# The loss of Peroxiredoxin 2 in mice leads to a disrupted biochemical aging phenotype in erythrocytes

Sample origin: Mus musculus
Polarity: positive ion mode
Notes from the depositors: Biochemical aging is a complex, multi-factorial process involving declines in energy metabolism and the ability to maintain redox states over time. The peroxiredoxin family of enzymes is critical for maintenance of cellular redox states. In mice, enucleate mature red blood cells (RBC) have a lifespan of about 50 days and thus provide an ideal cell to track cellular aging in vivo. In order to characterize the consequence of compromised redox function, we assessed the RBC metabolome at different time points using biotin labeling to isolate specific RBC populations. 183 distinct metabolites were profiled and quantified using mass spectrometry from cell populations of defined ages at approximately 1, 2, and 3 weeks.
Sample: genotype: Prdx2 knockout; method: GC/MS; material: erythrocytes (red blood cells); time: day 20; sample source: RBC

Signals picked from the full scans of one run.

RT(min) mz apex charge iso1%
16.90 190.5 2.0e5 - -
16.90 357.2 7.5e4 - -
16.90 253.1 1.0e5 - -
16.90 430.1 8.8e4 - -
16.90 339.8 8.1e4 - -
16.90 77.1 6.9e4 - -
16.91 269.1 7.5e4 1 19
16.91 192.2 1.7e5 - -
16.91 197.2 7.4e4 - -
16.91 146.3 1.3e5 - -
16.92 131.1 7.7e4 - -
16.93 279.2 1.1e5 - -
16.93 204.1 1.3e5 - -
16.93 431.3 7.2e4 - -
16.94 96.9 7.8e4 - -
16.94 339.8 6.7e4 - -
16.94 205.8 2.4e5 - -
16.94 401.0 9.7e4 - -
16.95 119.0 1.2e5 - -
16.96 251.2 9.6e4 - -
16.96 266.6 9.5e4 - -
16.96 265.4 9.1e4 - -
16.96 264.7 8.7e4 - -
16.96 71.9 8.3e4 - -
16.96 338.9 8.0e4 - -
16.96 280.4 2.3e5 - -
16.96 416.1 6.7e4 - -
16.96 72.3 2.5e5 - -
16.96 204.8 1.4e5 - -
16.96 191.8 1.2e5 - -
16.96 178.0 6.7e4 - -
16.97 340.0 1.1e5 - -
16.97 324.8 1.7e5 - -
16.97 203.0 8.7e4 - -
16.98 339.3 6.4e4 - -
16.98 146.5 1.6e5 - -
16.98 190.2 8.2e4 - -
16.98 324.2 7.7e4 - -
16.99 267.1 2.3e5 - -
16.99 71.6 6.4e4 - -
16.99 117.1 7.1e4 - -
16.99 77.0 6.7e4 - -
17.00 96.3 2.0e5 - -
17.00 135.1 9.3e4 - -
17.00 431.0 7.1e4 1 46
17.01 58.6 1.1e5 - -
17.01 95.2 7.2e4 - -
17.01 195.2 7.7e4 - -
17.01 399.0 6.9e4 - -
17.01 223.2 6.9e4 - -
17.01 278.7 6.6e4 - -
17.02 326.7 1.3e5 - -
17.02 328.1 9.6e4 - -
17.02 149.2 8.9e4 - -
17.02 221.7 6.7e4 - -
17.02 77.2 7.5e4 - -
17.03 210.2 8.7e4 - -
17.03 280.1 1.6e5 - -
17.04 266.1 7.8e4 - -
17.04 339.4 7.0e4 - -
17.04 177.3 6.4e4 - -
17.05 119.0 8.6e4 - -
17.06 96.7 1.0e5 - -
17.06 148.9 7.8e4 - -
17.06 357.1 7.2e4 - -
17.06 132.3 9.4e4 - -
17.06 253.0 9.0e4 - -
17.06 415.3 1.2e5 - -
17.06 85.2 7.0e4 - -
17.07 72.3 2.5e5 - -
17.07 194.2 7.7e4 - -
17.07 266.0 9.0e4 - -
17.08 265.1 1.6e5 - -
17.08 190.2 9.6e4 - -
17.08 266.5 1.0e5 - -
17.08 131.0 6.4e4 - -
17.08 163.0 9.4e4 - -
17.09 340.3 1.8e5 - -
17.09 341.9 1.3e5 - -
17.09 146.2 1.2e5 - -
17.09 313.0 8.2e4 - -
17.09 222.2 6.8e4 - -
17.10 176.3 7.6e4 - -
17.11 356.2 1.1e5 - -
17.11 279.5 7.5e4 - -
17.11 204.2 1.2e5 - -
17.11 149.1 1.0e5 - -
17.12 105.0 6.9e4 - -
17.12 115.0 7.9e4 - -
17.13 339.2 7.3e4 - -
17.13 77.1 7.0e4 - -
17.13 431.2 8.7e4 - -
17.14 118.9 1.0e5 - -
17.14 251.0 9.7e4 - -
17.14 165.0 9.2e4 - -
17.14 339.8 8.1e4 - -
17.14 253.2 6.5e4 - -
17.14 117.9 7.8e4 - -
17.14 429.7 7.1e4 - -
17.15 179.1 8.1e4 - -
17.15 312.1 7.5e4 - -
17.15 268.0 7.1e4 - -
17.16 279.2 7.8e4 - -
17.16 59.1 1.0e5 - -
17.16 203.0 8.1e4 - -
17.16 343.1 1.7e5 - -
17.17 311.3 1.5e5 - -
17.17 177.1 1.5e5 - -
17.17 280.2 1.4e5 - -
17.17 134.2 8.5e4 - -
17.18 132.8 1.7e5 - -
17.18 96.8 7.9e4 - -
17.18 95.7 2.1e5 - -
17.19 192.2 1.5e5 - -
17.19 295.2 1.1e5 - -
17.20 72.0 9.9e4 - -
17.20 117.1 8.1e4 - -
17.20 401.1 7.9e4 - -
17.20 219.3 6.9e4 - -
17.20 400.0 6.5e4 - -
17.20 249.1 1.2e5 - -
17.20 431.4 6.5e4 - -
17.20 355.1 1.9e5 - -
17.20 194.3 9.9e4 - -
17.20 131.1 8.0e4 - -
17.21 220.9 1.9e5 1 20
17.21 116.9 7.0e4 - -
17.22 146.6 3.1e5 - -
17.23 326.2 1.4e5 - -
17.23 203.8 8.4e4 - -
17.23 400.8 6.8e4 - -
17.23 264.7 7.5e4 - -
17.23 222.2 6.9e4 - -
17.23 249.5 9.0e4 - -
17.23 295.2 8.5e4 - -
17.23 223.3 6.8e4 - -
17.24 415.1 1.3e5 - -
17.24 190.3 9.6e4 - -
17.24 179.2 6.8e4 - -
17.24 96.7 1.2e5 - -
17.24 269.2 8.0e4 1 23
17.25 253.1 7.5e4 - -
17.25 145.1 6.4e4 - -
17.25 205.9 2.6e5 - -
17.25 71.6 9.6e4 - -
17.26 205.1 1.9e5 - -
17.26 309.1 6.5e4 - -
17.27 204.4 1.2e5 - -
17.28 264.7 9.1e4 - -
17.28 313.2 8.0e4 - -
17.28 428.4 7.1e4 - -
17.28 249.1 1.2e5 - -
17.28 71.2 6.4e4 - -
17.29 309.5 9.8e4 - -
17.29 197.2 7.8e4 - -
17.29 78.1 6.4e4 - -
17.29 134.8 7.9e4 - -
17.30 206.2 2.5e5 - -
17.30 177.2 1.1e5 - -
17.30 415.1 1.1e5 - -
17.30 430.2 9.6e4 - -
17.30 400.9 7.2e4 - -
17.30 145.7 6.8e4 - -
17.30 210.2 1.1e5 - -
17.30 55.2 6.4e4 - -
17.31 178.1 7.5e4 - -
17.31 293.2 7.5e4 - -
17.31 89.1 6.8e4 - -
17.33 354.7 1.4e5 - -
17.33 77.1 8.9e4 - -
17.33 204.2 1.0e5 - -
17.33 131.9 7.4e4 - -
17.33 340.2 9.6e4 - -
17.33 328.1 8.2e4 - -
17.33 197.1 7.7e4 - -
17.34 95.8 1.8e5 - -
17.34 146.4 1.7e5 - -
17.34 96.6 1.1e5 - -
17.34 195.1 7.4e4 - -
17.35 279.9 1.0e5 - -
17.35 162.7 7.5e4 - -
17.35 342.9 1.3e5 - -
17.35 125.3 7.2e4 - -
17.35 164.6 6.6e4 - -
17.35 131.1 7.1e4 - -
17.36 72.4 1.9e5 - -
17.36 197.2 1.2e5 - -
17.37 146.2 1.4e5 - -
17.38 220.7 9.1e4 - -
17.38 264.5 6.5e4 - -
17.38 340.3 1.6e5 - -
17.38 344.1 6.6e4 - -
17.39 132.4 1.0e5 - -
17.39 416.1 7.4e4 - -
17.39 356.3 7.0e4 - -
17.39 431.1 6.8e4 - -
17.39 313.1 6.8e4 - -
17.39 202.5 6.7e4 - -
17.39 401.0 1.1e5 - -
17.40 311.3 1.6e5 - -
